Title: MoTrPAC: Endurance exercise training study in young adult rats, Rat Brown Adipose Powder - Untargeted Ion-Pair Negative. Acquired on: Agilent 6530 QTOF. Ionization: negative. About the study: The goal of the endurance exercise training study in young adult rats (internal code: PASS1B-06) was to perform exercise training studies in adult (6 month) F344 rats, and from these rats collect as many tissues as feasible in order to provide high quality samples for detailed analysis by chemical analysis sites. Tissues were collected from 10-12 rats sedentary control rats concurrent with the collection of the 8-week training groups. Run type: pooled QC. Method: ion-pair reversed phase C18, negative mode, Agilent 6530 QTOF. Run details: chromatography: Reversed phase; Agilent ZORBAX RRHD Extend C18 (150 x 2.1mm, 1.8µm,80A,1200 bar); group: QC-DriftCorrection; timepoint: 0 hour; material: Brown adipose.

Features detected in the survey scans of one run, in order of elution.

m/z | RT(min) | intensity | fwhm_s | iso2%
308.046 | 2.36 | 2.4e3 | 26 | -
599.262 | 2.36 | 2.3e3 | 5 | -
519.037 | 2.36 | 2.2e3 | 10 | -
690.182 | 2.36 | 2.1e3 | 13 | -
772.187 | 2.36 | 2.0e3 | 10 | -
594.230 | 2.38 | 9.1e3 | 11 | -
454.216 | 2.38 | 8.2e3 | 7 | -
215.065 | 2.38 | 8.2e3 | 10 | -
417.065 | 2.38 | 7.0e3 | 10 | -
760.368 | 2.38 | 6.2e3 | 6 | 51
570.142 | 2.38 | 4.6e3 | 10 | -
535.111 | 2.38 | 3.9e3 | 10 | -
836.353 | 2.38 | 3.8e3 | 7 | 57
115.921 | 2.38 | 3.6e3 | 14 | -
456.213 | 2.38 | 3.5e3 | 6 | -
547.150 | 2.38 | 3.3e3 | 12 | -
714.247 | 2.38 | 3.2e3 | 7 | -
478.142 | 2.38 | 3.0e3 | 14 | -
588.317 | 2.38 | 3.0e3 | 6 | -
677.256 | 2.38 | 3.0e3 | 4 | -
659.285 | 2.38 | 3.0e3 | 7 | -
741.287 | 2.38 | 2.8e3 | 9 | -
753.327 | 2.38 | 2.8e3 | 7 | -
625.129 | 2.38 | 2.5e3 | 22 | -
390.049 | 2.38 | 2.5e3 | 26 | -
670.115 | 2.38 | 2.5e3 | 12 | -
299.138 | 2.38 | 2.3e3 | 6 | -
909.425 | 2.38 | 2.2e3 | 4 | -
610.199 | 2.38 | 2.1e3 | 6 | -
432.032 | 2.38 | 2.1e3 | 7 | -
441.258 | 2.38 | 2.1e3 | 5 | -
759.351 | 2.38 | 2.1e3 | 6 | -
989.427 | 2.38 | 2.0e3 | 5 | -
971.457 | 2.38 | 2.0e3 | 5 | -
716.242 | 2.38 | 1.9e3 | 4 | -
742.396 | 2.40 | 9.4e3 | 6 | -
607.292 | 2.40 | 9.2e3 | 6 | 43
665.303 | 2.40 | 9.2e3 | 9 | -
595.338 | 2.40 | 8.8e3 | 6 | -
736.377 | 2.40 | 8.6e3 | 6 | -
754.348 | 2.40 | 8.1e3 | 6 | 43
671.322 | 2.40 | 7.8e3 | 9 | -
683.276 | 2.40 | 7.6e3 | 7 | 54
536.219 | 2.40 | 7.3e3 | 7 | 41
588.115 | 2.40 | 6.6e3 | 7 | 59
600.250 | 2.40 | 6.1e3 | 10 | -
136.108 | 2.40 | 6.0e3 | 9 | -
689.295 | 2.40 | 5.7e3 | 7 | 43
524.264 | 2.40 | 5.1e3 | 9 | -
100.933 | 2.40 | 4.9e3 | 11 | -
561.171 | 2.40 | 4.9e3 | 9 | 56
907.425 | 2.40 | 4.7e3 | 6 | -
818.380 | 2.40 | 4.4e3 | 7 | -
765.279 | 2.40 | 4.3e3 | 7 | -
747.306 | 2.40 | 4.2e3 | 9 | -
435.038 | 2.40 | 4.0e3 | 10 | -
618.224 | 2.40 | 3.9e3 | 10 | -
588.212 | 2.40 | 3.9e3 | 10 | -
748.414 | 2.40 | 3.9e3 | 6 | -
453.198 | 2.40 | 3.7e3 | 5 | -
605.286 | 2.40 | 3.7e3 | 7 | -
614.200 | 2.40 | 3.7e3 | 9 | -
913.445 | 2.40 | 3.7e3 | 5 | -
677.340 | 2.40 | 3.6e3 | 6 | -
288.181 | 2.40 | 3.6e3 | 6 | -
110.025 | 2.40 | 3.6e3 | 13 | -
889.454 | 2.40 | 3.5e3 | 6 | -
895.472 | 2.40 | 3.5e3 | 6 | -
111.021 | 2.40 | 3.3e3 | 14 | -
452.209 | 2.40 | 3.2e3 | 5 | -
759.258 | 2.40 | 3.1e3 | 7 | 65
824.399 | 2.40 | 3.1e3 | 6 | -
723.220 | 2.40 | 3.0e3 | 7 | -
448.281 | 2.40 | 2.9e3 | 5 | -
748.325 | 2.40 | 2.8e3 | 6 | -
830.333 | 2.40 | 2.8e3 | 5 | -
606.281 | 2.40 | 2.7e3 | 4 | -
402.159 | 2.40 | 2.7e3 | 11 | -
901.403 | 2.40 | 2.7e3 | 4 | -
730.358 | 2.40 | 2.5e3 | 4 | -
842.373 | 2.40 | 2.4e3 | 6 | -
901.491 | 2.40 | 2.4e3 | 4 | -
894.266 | 2.40 | 2.3e3 | 6 | -
812.361 | 2.40 | 2.3e3 | 6 | -
435.239 | 2.40 | 2.3e3 | 5 | -
613.313 | 2.40 | 2.3e3 | 6 | -
601.356 | 2.40 | 2.1e3 | 5 | -
681.273 | 2.40 | 2.1e3 | 6 | -
766.387 | 2.40 | 2.0e3 | 6 | -
912.337 | 2.40 | 2.0e3 | 7 | -
379.172 | 2.40 | 2.0e3 | 6 | -
900.283 | 2.40 | 2.0e3 | 4 | -
459.126 | 2.41 | 9.2e3 | 11 | 44
99.926 | 2.41 | 8.9e3 | 15 | -
124.008 | 2.41 | 8.3e3 | 14 | -
132.924 | 2.41 | 6.4e3 | 17 | -
423.083 | 2.41 | 6.4e3 | 10 | -
270.005 | 2.41 | 5.6e3 | 10 | -
576.160 | 2.41 | 5.5e3 | 10 | -
549.216 | 2.41 | 5.5e3 | 9 | -
606.183 | 2.41 | 4.2e3 | 5 | -
465.145 | 2.41 | 3.9e3 | 10 | -
383.142 | 2.41 | 3.8e3 | 8 | -
594.135 | 2.41 | 3.7e3 | 7 | -
277.084 | 2.41 | 3.6e3 | 9 | -
534.215 | 2.41 | 3.5e3 | 7 | -
702.292 | 2.41 | 3.1e3 | 7 | -
771.299 | 2.41 | 2.7e3 | 7 | -
558.164 | 2.41 | 2.7e3 | 5 | -
317.102 | 2.41 | 2.6e3 | 9 | -
747.209 | 2.41 | 2.5e3 | 7 | -
918.357 | 2.41 | 2.4e3 | 6 | -
567.189 | 2.41 | 2.4e3 | 7 | -
700.226 | 2.41 | 2.2e3 | 13 | -
613.205 | 2.41 | 2.2e3 | 6 | -
527.197 | 2.41 | 2.2e3 | 5 | -
445.195 | 2.41 | 2.1e3 | 4 | -
429.103 | 2.41 | 2.1e3 | 7 | -
303.943 | 2.41 | 2.1e3 | 18 | -
847.280 | 2.41 | 2.0e3 | 17 | -
767.277 | 2.41 | 2.0e3 | 6 | -
541.129 | 2.43 | 7.3e3 | 13 | -
306.051 | 2.43 | 6.7e3 | 21 | -
388.052 | 2.43 | 6.5e3 | 25 | -
114.934 | 2.43 | 6.0e3 | 14 | -
543.126 | 2.43 | 3.6e3 | 19 | -
688.187 | 2.43 | 3.6e3 | 10 | -
841.263 | 2.43 | 2.5e3 | 9 | -
770.190 | 2.43 | 2.5e3 | 12 | -
528.201 | 2.43 | 2.4e3 | 6 | -
776.207 | 2.43 | 2.3e3 | 10 | -
608.184 | 2.43 | 2.0e3 | 5 | -
652.147 | 2.43 | 2.0e3 | 13 | -
360.998 | 2.45 | 8.0e3 | 14 | -
487.132 | 2.45 | 4.2e3 | 13 | -
643.174 | 2.45 | 3.3e3 | 11 | -
699.116 | 2.45 | 3.0e3 | 23 | -
524.157 | 2.45 | 2.5e3 | 21 | -
472.126 | 2.45 | 2.2e3 | 15 | -
701.101 | 2.45 | 2.0e3 | 6 | -
537.107 | 2.45 | 2.0e3 | 21 | -
576.108 | 2.46 | 2.3e3 | 6 | -
552.059 | 2.48 | 4.5e3 | 10 | -
554.128 | 2.48 | 2.8e3 | 15 | -
345.992 | 2.48 | 2.2e3 | 19 | -
705.133 | 2.48 | 2.1e3 | 7 | -
359.003 | 2.50 | 8.0e3 | 10 | -
325.065 | 2.50 | 7.6e3 | 10 | -
628.043 | 2.50 | 3.6e3 | 10 | -
441.007 | 2.50 | 3.3e3 | 8 | -
458.101 | 2.50 | 3.1e3 | 7 | -
401.053 | 2.50 | 2.9e3 | 9 | -
616.087 | 2.50 | 2.6e3 | 8 | -
588.029 | 2.50 | 2.4e3 | 11 | -
407.068 | 2.50 | 2.2e3 | 5 | -
362.000 | 2.50 | 2.1e3 | 9 | -
646.023 | 2.50 | 2.0e3 | 11 | -
630.039 | 2.50 | 2.0e3 | 7 | -
423.031 | 2.51 | 2.8e3 | 4 | -
710.044 | 2.51 | 2.2e3 | 6 | -
374.993 | 2.53 | 7.2e3 | 18 | -
398.982 | 2.53 | 6.4e3 | 23 | -
621.001 | 2.53 | 3.2e3 | 13 | -
305.024 | 2.53 | 3.0e3 | 13 | -
582.006 | 2.53 | 1.9e3 | 11 | -
316.979 | 2.55 | 5.2e3 | 24 | -
476.964 | 2.55 | 3.7e3 | 15 | -
318.975 | 2.55 | 2.2e3 | 26 | -
141.017 | 2.56 | 9.9e3 | 18 | -
638.974 | 2.56 | 4.3e3 | 15 | -
296.900 | 2.56 | 3.1e3 | 15 | -
492.948 | 2.56 | 2.6e3 | 22 | -
703.006 | 2.56 | 2.0e3 | 8 | -
474.968 | 2.58 | 7.6e3 | 19 | -
158.939 | 2.58 | 6.1e3 | 26 | -
434.950 | 2.58 | 3.6e3 | 16 | -
396.875 | 2.58 | 2.3e3 | 18 | -
494.935 | 2.58 | 2.2e3 | 19 | -
592.937 | 2.58 | 2.1e3 | 20 | -
554.871 | 2.58 | 2.1e3 | 13 | -
506.017 | 2.58 | 2.0e3 | 5 | -
480.985 | 2.60 | 7.8e3 | 15 | 38
574.949 | 2.60 | 3.9e3 | 18 | -
545.014 | 2.60 | 3.6e3 | 14 | -
340.994 | 2.60 | 3.4e3 | 18 | -
400.979 | 2.60 | 3.2e3 | 25 | -
510.934 | 2.60 | 3.1e3 | 16 | -
518.953 | 2.60 | 2.9e3 | 12 | -
534.921 | 2.60 | 2.9e3 | 16 | -
532.925 | 2.60 | 2.7e3 | 20 | -
640.969 | 2.60 | 2.7e3 | 11 | -
143.991 | 2.60 | 2.6e3 | 16 | -
378.904 | 2.60 | 2.5e3 | 16 | -
656.951 | 2.60 | 2.5e3 | 17 | -
632.956 | 2.60 | 2.4e3 | 17 | -
382.013 | 2.60 | 2.3e3 | 11 | -
435.964 | 2.60 | 1.9e3 | 14 | -
463.012 | 2.61 | 7.2e3 | 17 | -
538.998 | 2.61 | 6.1e3 | 13 | -
392.965 | 2.61 | 5.6e3 | 18 | -
422.998 | 2.61 | 5.2e3 | 18 | -
505.000 | 2.61 | 3.9e3 | 16 | -
511.950 | 2.61 | 2.5e3 | 17 | -
410.939 | 2.61 | 2.4e3 | 16 | -
550.888 | 2.61 | 2.3e3 | 13 | -
720.976 | 2.61 | 2.2e3 | 15 | -
650.929 | 2.61 | 2.1e3 | 14 | -
632.888 | 2.61 | 2.1e3 | 15 | -
662.989 | 2.61 | 2.0e3 | 15 | -
334.977 | 2.61 | 2.0e3 | 17 | -
698.935 | 2.61 | 2.0e3 | 13 | -
556.971 | 2.63 | 8.5e3 | 15 | -
456.996 | 2.63 | 6.1e3 | 16 | -
416.978 | 2.63 | 3.5e3 | 13 | -
598.957 | 2.63 | 3.5e3 | 16 | -
576.939 | 2.63 | 2.9e3 | 18 | -
658.942 | 2.63 | 2.6e3 | 15 | -
616.925 | 2.63 | 2.4e3 | 19 | -
714.957 | 2.63 | 2.4e3 | 14 | -
368.920 | 2.63 | 2.2e3 | 20 | -
440.968 | 2.63 | 1.9e3 | 17 | -
450.924 | 2.63 | 1.9e3 | 23 | -
562.986 | 2.65 | 3.4e3 | 17 | -
232.870 | 2.65 | 3.3e3 | 16 | -
394.961 | 2.65 | 2.6e3 | 15 | -
614.925 | 2.65 | 2.4e3 | 17 | -
674.943 | 2.65 | 2.2e3 | 14 | 73
536.918 | 2.65 | 2.0e3 | 21 | -
552.886 | 2.65 | 2.0e3 | 21 | -
604.975 | 2.65 | 1.9e3 | 10 | -
236.972 | 2.66 | 4.7e3 | 21 | -
498.982 | 2.66 | 4.7e3 | 18 | -
580.984 | 2.66 | 3.7e3 | 13 | -
529.921 | 2.66 | 2.2e3 | 19 | -
600.957 | 2.66 | 2.1e3 | 13 | -
381.009 | 2.68 | 9.1e3 | 24 | -
516.954 | 2.68 | 4.6e3 | 21 | -
558.966 | 2.68 | 3.8e3 | 19 | -
387.026 | 2.68 | 3.0e3 | 15 | -
587.002 | 2.68 | 2.1e3 | 9 | -
347.946 | 2.68 | 2.1e3 | 12 | -
472.863 | 2.68 | 2.0e3 | 17 | -
390.860 | 2.70 | 2.3e3 | 15 | -
129.061 | 3.01 | 5.5e3 | 11 | -
440.961 | 3.01 | 1.9e3 | 16 | -
387.117 | 3.08 | 3.2e3 | 8 | -
358.944 | 3.14 | 2.4e3 | 15 | -
574.946 | 3.16 | 2.2e3 | 8 | -
440.966 | 3.18 | 2.2e3 | 17 | -
276.942 | 3.18 | 1.9e3 | 23 | -
217.854 | 3.19 | 2.5e3 | 43 | -
592.939 | 3.19 | 2.0e3 | 33 | -
574.955 | 3.21 | 2.2e3 | 7 | -
538.997 | 3.21 | 2.2e3 | 36 | -
492.947 | 3.23 | 2.3e3 | 15 | -
334.977 | 3.24 | 2.0e3 | 20 | -
296.096 | 3.24 | 1.9e3 | 9 | -
434.951 | 3.26 | 3.5e3 | 34 | -
580.985 | 3.28 | 2.4e3 | 33 | -
158.939 | 3.29 | 5.4e3 | 35 | -
638.972 | 3.31 | 1.9e3 | 19 | -
498.983 | 3.33 | 3.7e3 | 34 | -
516.955 | 3.34 | 4.3e3 | 35 | -
598.957 | 3.34 | 2.4e3 | 33 | -
529.923 | 3.43 | 2.5e3 | 33 | -
447.922 | 3.43 | 2.2e3 | 35 | -
518.950 | 3.44 | 1.9e3 | 27 | -
416.979 | 3.54 | 2.8e3 | 39 | -
267.935 | 3.54 | 2.1e3 | 28 | -
511.952 | 3.56 | 2.4e3 | 11 | -
576.942 | 3.56 | 2.2e3 | 11 | -
505.000 | 3.58 | 3.3e3 | 32 | -
574.947 | 3.58 | 2.9e3 | 21 | -
440.970 | 3.58 | 2.6e3 | 9 | -
352.949 | 3.58 | 2.0e3 | 18 | -
340.995 | 3.59 | 3.9e3 | 29 | -
365.920 | 3.59 | 2.4e3 | 24 | -
443.036 | 3.61 | 4.2e3 | 7 | -
507.065 | 3.61 | 2.7e3 | 7 | -
249.979 | 3.61 | 2.7e3 | 21 | -
492.943 | 3.61 | 2.0e3 | 25 | -
349.077 | 3.63 | 5.4e3 | 8 | -
535.154 | 3.63 | 4.8e3 | 6 | -
425.063 | 3.63 | 4.5e3 | 7 | -
117.929 | 3.63 | 3.6e3 | 9 | -
465.016 | 3.63 | 2.8e3 | 6 | -
429.949 | 3.63 | 2.7e3 | 31 | -
347.946 | 3.63 | 2.4e3 | 21 | -
431.080 | 3.63 | 2.3e3 | 7 | -
114.935 | 3.63 | 2.1e3 | 10 | -
435.965 | 3.63 | 1.9e3 | 34 | -
291.989 | 3.64 | 3.8e3 | 21 | -
436.110 | 3.66 | 4.2e3 | 5 | -
385.009 | 3.66 | 2.4e3 | 9 | -
353.028 | 3.69 | 5.1e3 | 13 | -
337.062 | 3.69 | 4.1e3 | 12 | -
147.050 | 3.69 | 2.2e3 | 13 | -
516.048 | 3.71 | 2.3e3 | 10 | -
347.017 | 3.71 | 2.3e3 | 6 | -
102.056 | 3.73 | 2.5e3 | 12 | -
349.019 | 3.74 | 6.8e3 | 11 | -
132.923 | 3.74 | 5.9e3 | 7 | -
115.921 | 3.74 | 5.1e3 | 6 | -
201.981 | 3.74 | 3.9e3 | 7 | -
227.961 | 3.74 | 3.4e3 | 7 | -
500.081 | 3.74 | 2.3e3 | 12 | -
478.100 | 3.74 | 2.1e3 | 8 | -
215.961 | 3.76 | 7.9e3 | 6 | -
99.926 | 3.76 | 3.9e3 | 7 | -
100.934 | 3.76 | 3.9e3 | 5 | -
678.064 | 3.76 | 2.5e3 | 9 | -
1079.939 | 3.78 | 9.8e3 | 6 | -
966.000 | 3.78 | 8.0e3 | 4 | -
983.000 | 3.78 | 6.9e3 | 7 | -
1055.900 | 3.78 | 3.6e3 | 6 | -
1035.936 | 3.78 | 3.0e3 | 3 | -
805.985 | 3.78 | 2.3e3 | 4 | -
1155.980 | 3.78 | 2.2e3 | 4 | -
346.011 | 3.79 | 5.3e3 | 11 | -
515.046 | 3.79 | 3.8e3 | 10 | -
537.028 | 3.79 | 2.6e3 | 5 | -
351.016 | 3.79 | 2.5e3 | 9 | -
703.054 | 3.79 | 2.0e3 | 6 | -
718.022 | 3.79 | 1.9e3 | 5 | -
371.001 | 3.81 | 2.9e3 | 11 | -
522.063 | 3.81 | 2.6e3 | 12 | -
540.035 | 3.81 | 2.5e3 | 4 | -
723.028 | 3.81 | 1.9e3 | 10 | -
414.126 | 3.83 | 5.9e3 | 12 | -
436.108 | 3.84 | 3.6e3 | 7 | -
117.929 | 3.84 | 2.5e3 | 18 | -
385.010 | 3.84 | 2.3e3 | 10 | -
216.854 | 3.86 | 5.7e3 | 28 | -
366.999 | 3.86 | 3.3e3 | 17 | -
535.154 | 3.86 | 2.5e3 | 6 | -
443.035 | 3.88 | 3.3e3 | 6 | -
349.077 | 3.88 | 3.1e3 | 6 | -
425.063 | 3.88 | 2.4e3 | 7 | -
118.928 | 3.89 | 2.6e3 | 8 | -
134.895 | 3.89 | 2.2e3 | 18 | -
422.994 | 3.89 | 2.0e3 | 5 | -
434.951 | 3.93 | 2.5e3 | 26 | -
416.979 | 3.98 | 2.9e3 | 21 | -
576.940 | 3.98 | 2.2e3 | 25 | -
504.999 | 3.98 | 2.1e3 | 21 | -
494.937 | 3.99 | 2.0e3 | 25 | -
605.908 | 3.99 | 1.9e3 | 17 | -
398.982 | 4.01 | 4.9e3 | 26 | -
574.946 | 4.01 | 3.0e3 | 19 | -
516.955 | 4.03 | 4.0e3 | 24 | -
498.982 | 4.03 | 3.1e3 | 25 | -
353.963 | 4.03 | 2.2e3 | 22 | -
314.873 | 4.03 | 2.1e3 | 25 | -
130.944 | 4.04 | 4.9e3 | 27 | -
392.965 | 4.04 | 4.5e3 | 26 | -
556.970 | 4.04 | 3.8e3 | 23 | -
598.957 | 4.04 | 3.1e3 | 23 | -
400.978 | 4.04 | 2.5e3 | 26 | -
531.920 | 4.04 | 2.3e3 | 21 | -
447.922 | 4.06 | 4.1e3 | 24 | -
422.997 | 4.06 | 3.7e3 | 19 | -
638.972 | 4.08 | 2.3e3 | 22 | -
476.965 | 4.08 | 2.2e3 | 23 | -
480.985 | 4.11 | 3.6e3 | 26 | -
232.869 | 4.11 | 3.4e3 | 22 | -
474.968 | 4.13 | 4.9e3 | 24 | -
410.938 | 4.13 | 3.0e3 | 27 | -
340.995 | 4.13 | 3.0e3 | 21 | -
267.935 | 4.14 | 3.4e3 | 26 | -
511.952 | 4.16 | 3.2e3 | 25 | -
347.946 | 4.16 | 3.1e3 | 25 | -
492.946 | 4.16 | 2.4e3 | 21 | -
234.976 | 4.18 | 9.6e3 | 26 | 42
299.006 | 4.18 | 6.0e3 | 24 | -
374.993 | 4.18 | 4.6e3 | 26 | -
316.979 | 4.18 | 4.2e3 | 26 | -
429.950 | 4.18 | 4.1e3 | 24 | -
534.925 | 4.18 | 2.6e3 | 19 | -
463.012 | 4.18 | 2.5e3 | 24 | -
538.998 | 4.18 | 2.1e3 | 22 | -
456.995 | 4.19 | 3.3e3 | 22 | -
435.966 | 4.19 | 2.8e3 | 23 | -
334.977 | 4.19 | 2.6e3 | 22 | -
558.967 | 4.19 | 2.2e3 | 11 | -
532.921 | 4.19 | 2.1e3 | 23 | -
518.952 | 4.19 | 2.1e3 | 13 | -
141.017 | 4.21 | 6.8e3 | 24 | -
381.009 | 4.21 | 4.5e3 | 27 | -
159.941 | 4.21 | 2.5e3 | 8 | -
368.922 | 4.21 | 2.4e3 | 19 | -
394.961 | 4.21 | 2.4e3 | 19 | -
390.861 | 4.21 | 2.1e3 | 23 | -
611.924 | 4.21 | 2.0e3 | 21 | -
529.923 | 4.23 | 4.2e3 | 20 | -
532.928 | 4.23 | 2.2e3 | 12 | -
199.851 | 4.23 | 2.1e3 | 22 | -
124.007 | 4.24 | 2.6e3 | 6 | -
132.030 | 4.29 | 8.3e3 | 7 | -
303.015 | 4.29 | 4.9e3 | 8 | -
143.977 | 4.29 | 2.2e3 | 5 | -
